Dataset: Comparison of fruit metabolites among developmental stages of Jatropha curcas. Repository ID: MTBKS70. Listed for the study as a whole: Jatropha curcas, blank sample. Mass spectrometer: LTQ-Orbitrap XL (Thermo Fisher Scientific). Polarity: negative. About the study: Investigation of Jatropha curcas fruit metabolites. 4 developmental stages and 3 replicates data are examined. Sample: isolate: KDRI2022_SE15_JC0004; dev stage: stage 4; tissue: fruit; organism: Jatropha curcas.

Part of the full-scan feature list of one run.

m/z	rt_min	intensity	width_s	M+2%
501.018	21.12	3.6e5	32	-
506.033	21.12	2.6e5	35	-
925.094	21.12	1.7e5	11	-
172.098	21.12	1.4e5	13	-
466.523	21.12	1.1e5	19	-
913.026	21.12	1.0e5	13	-
447.009	21.12	7.8e4	22	-
475.028	21.15	7.0e5	30	-
581.186	21.15	2.6e5	7	-
971.078	21.15	2.0e5	32	-
1141.622	21.15	1.7e5	28	-
967.112	21.15	1.5e5	30	-
495.150	21.15	1.5e5	7	-
658.086	21.15	1.5e5	28	-
863.181	21.15	1.1e5	9	-
437.025	21.15	1.0e5	26	-
985.557	21.15	7.5e4	15	-
493.011	21.15	7.3e4	20	-
1434.599	21.18	4.0e5	26	-
1425.092	21.18	3.8e5	26	-
967.032	21.18	2.7e5	13	-
509.223	21.18	2.2e5	7	-
451.014	21.18	1.1e5	17	-
1290.096	21.18	7.4e4	18	-
466.022	21.21	4.5e5	32	-
593.014	21.21	3.6e5	32	-
300.998	21.21	1.7e5	33	-
638.046	21.21	1.0e5	21	-
967.011	21.21	9.7e4	32	-
1352.617	21.21	8.7e4	11	-
525.011	21.21	7.6e4	39	-
1424.590	21.24	4.6e5	28	15
451.022	21.24	4.5e5	33	-
1442.099	21.24	2.7e5	22	-
1443.603	21.24	1.7e5	22	-
950.561	21.24	1.5e5	24	-
506.534	21.24	1.4e5	26	-
952.582	21.24	1.3e5	7	-
407.171	21.24	1.1e5	11	-
1451.104	21.24	1.0e5	24	-
934.570	21.24	9.2e4	9	-
1407.071	21.24	8.1e4	30	-
1433.094	21.27	5.8e5	24	-
539.249	21.27	3.5e5	9	-
937.094	21.27	3.2e5	9	-
1415.082	21.27	2.7e5	17	-
959.568	21.27	2.1e5	33	-
1435.101	21.27	1.9e5	26	-
1417.091	21.27	1.4e5	24	-
940.551	21.27	1.3e5	28	-
898.193	21.27	1.2e5	33	-
1397.570	21.27	1.1e5	20	-
497.202	21.27	8.8e4	7	-
584.009	21.30	2.1e5	30	-
1004.047	21.30	1.9e5	31	-
492.013	21.30	1.8e5	33	-
1435.601	21.30	1.1e5	17	-
1033.374	21.30	8.9e4	30	-
1078.053	21.30	7.9e4	19	-
949.559	21.33	5.0e5	24	-
959.066	21.33	4.8e5	26	-
1424.088	21.33	4.3e5	24	-
1316.176	21.33	4.2e5	35	-
169.014	21.33	3.0e5	40	-
1416.587	21.33	2.2e5	28	-
1187.037	21.33	2.2e5	30	68
1397.067	21.33	1.4e5	24	-
1406.579	21.33	1.2e5	28	-
1132.618	21.33	1.2e5	32	-
1316.675	21.33	1.1e5	9	-
1444.102	21.33	8.4e4	18	-
914.032	21.33	7.4e4	30	-
393.046	21.36	5.3e5	11	-
1442.601	21.36	4.2e5	24	-
1111.109	21.36	3.4e5	15	18
555.051	21.36	3.1e5	15	-
1030.063	21.36	1.3e5	35	-
967.126	21.36	8.1e4	30	-
967.102	21.40	1.6e5	17	-
949.010	21.40	8.3e4	30	-
1212.123	21.43	6.4e5	7	-
1003.044	21.43	4.4e5	31	-
387.129	21.43	2.0e5	9	-
337.092	21.43	1.4e5	11	-
973.141	21.43	1.4e5	7	-
552.098	21.43	1.1e5	11	-
853.091	21.43	8.9e4	28	-
953.066	21.43	8.6e4	24	-
250.072	21.43	8.0e4	15	-
838.212	21.45	4.3e5	9	-
525.079	21.45	3.5e5	9	33
667.280	21.45	3.0e5	11	-
709.072	21.45	2.5e5	11	76
1203.117	21.45	1.9e5	9	-
403.197	21.45	1.3e5	15	-
321.098	21.45	9.2e4	9	-
1057.063	21.45	7.5e4	41	-
569.223	21.48	2.9e5	9	-
511.108	21.48	1.1e5	9	-
617.207	21.48	1.1e5	7	-
1165.083	21.52	6.0e5	13	25
465.103	21.52	4.9e5	9	-
615.228	21.52	2.8e5	9	-
582.038	21.52	2.7e5	13	-
595.165	21.55	2.6e5	9	-
1011.056	21.55	1.1e5	18	-
433.207	21.55	1.1e5	20	-
979.066	21.55	9.2e4	13	-
529.219	21.55	8.0e4	7	-
447.186	21.55	7.4e4	7	-
645.238	21.58	2.6e5	7	-
497.201	21.58	1.3e5	7	-
600.988	21.58	1.1e5	13	-
509.222	21.58	9.1e4	7	-
441.082	21.58	8.1e4	7	-
565.249	21.58	7.4e4	11	-
244.048	21.58	7.3e4	11	-
869.345	21.61	7.1e5	9	-
823.338	21.61	2.5e5	7	-
365.144	21.61	1.8e5	9	-
811.300	21.61	1.7e5	9	-
359.134	21.61	9.7e4	20	-
969.322	21.64	3.5e5	11	-
923.077	21.64	2.2e5	13	-
765.296	21.64	1.4e5	11	-
130.992	21.64	1.1e5	99	-
937.056	21.64	1.0e5	14	-
345.155	21.64	8.6e4	13	-
266.964	21.67	4.5e5	37	-
194.988	21.67	1.8e5	42	-
221.045	21.67	1.7e5	9	-
171.066	21.67	8.4e4	11	-
1135.655	21.67	8.3e4	23	-
834.359	21.67	7.3e4	22	-
1142.437	21.70	3.2e5	9	26
1013.298	21.70	2.4e5	9	64
829.306	21.70	2.4e5	9	-
681.238	21.70	2.1e5	18	-
673.175	21.70	1.1e5	11	-
880.700	21.70	1.0e5	7	-
856.324	21.70	9.2e4	9	-
611.254	21.70	7.8e4	11	-
1035.075	21.73	1.1e5	22	-
597.181	21.73	9.5e4	7	-
321.024	21.73	7.5e4	25	-
1448.787	21.76	2.0e5	23	-
186.113	21.79	2.9e5	11	-
641.113	21.79	2.5e5	9	-
623.160	21.79	1.0e5	12	-
539.248	21.82	1.9e5	9	-
834.274	21.82	1.7e5	7	-
971.337	21.82	1.5e5	11	-
323.098	21.82	1.2e5	7	-
217.108	21.82	1.2e5	16	-
521.142	21.82	1.1e5	5	-
599.103	21.82	9.9e4	12	-
199.102	21.82	7.3e4	26	-
857.323	21.85	3.8e5	9	-
363.129	21.85	1.8e5	9	-
942.258	21.85	1.7e5	10	-
629.126	21.85	1.4e5	9	-
1206.433	21.85	1.2e5	7	-
952.076	21.85	1.1e5	73	-
582.108	21.85	9.3e4	7	-
544.048	21.85	8.3e4	20	-
565.118	21.88	4.1e5	10	-
1017.206	21.88	2.4e5	7	-
555.090	21.88	1.6e5	7	-
868.222	21.88	1.5e5	9	-
739.082	21.88	9.1e4	7	-
613.212	21.88	8.8e4	9	-
870.310	21.91	6.5e5	9	13
683.254	21.91	6.3e5	7	-
557.178	21.91	5.3e5	9	34
741.170	21.91	3.4e5	9	61
1089.415	21.91	2.9e5	7	-
501.269	21.91	2.2e5	8	-
477.139	21.91	1.6e5	10	-
584.197	21.91	1.2e5	7	-
623.116	21.91	9.3e4	9	-
730.155	21.93	6.5e5	8	-
827.313	21.93	3.8e5	8	-
531.243	21.93	3.4e5	8	-
477.066	21.93	2.9e5	8	-
953.305	21.93	2.4e5	7	-
751.113	21.93	1.5e5	7	-
1176.423	21.93	1.3e5	10	-
863.290	21.93	8.4e4	8	-
617.150	21.96	5.4e5	10	-
780.206	21.96	5.0e5	10	-
883.212	21.96	3.2e5	8	-
863.202	21.96	2.4e5	6	-
467.074	21.96	2.3e5	10	-
651.066	21.96	2.1e5	10	68
477.103	21.96	1.5e5	10	-
1019.393	21.96	1.4e5	11	-
944.082	21.96	1.3e5	6	-
901.156	21.96	1.2e5	5	-
1155.161	21.99	2.6e5	6	-
769.088	21.99	2.2e5	10	-
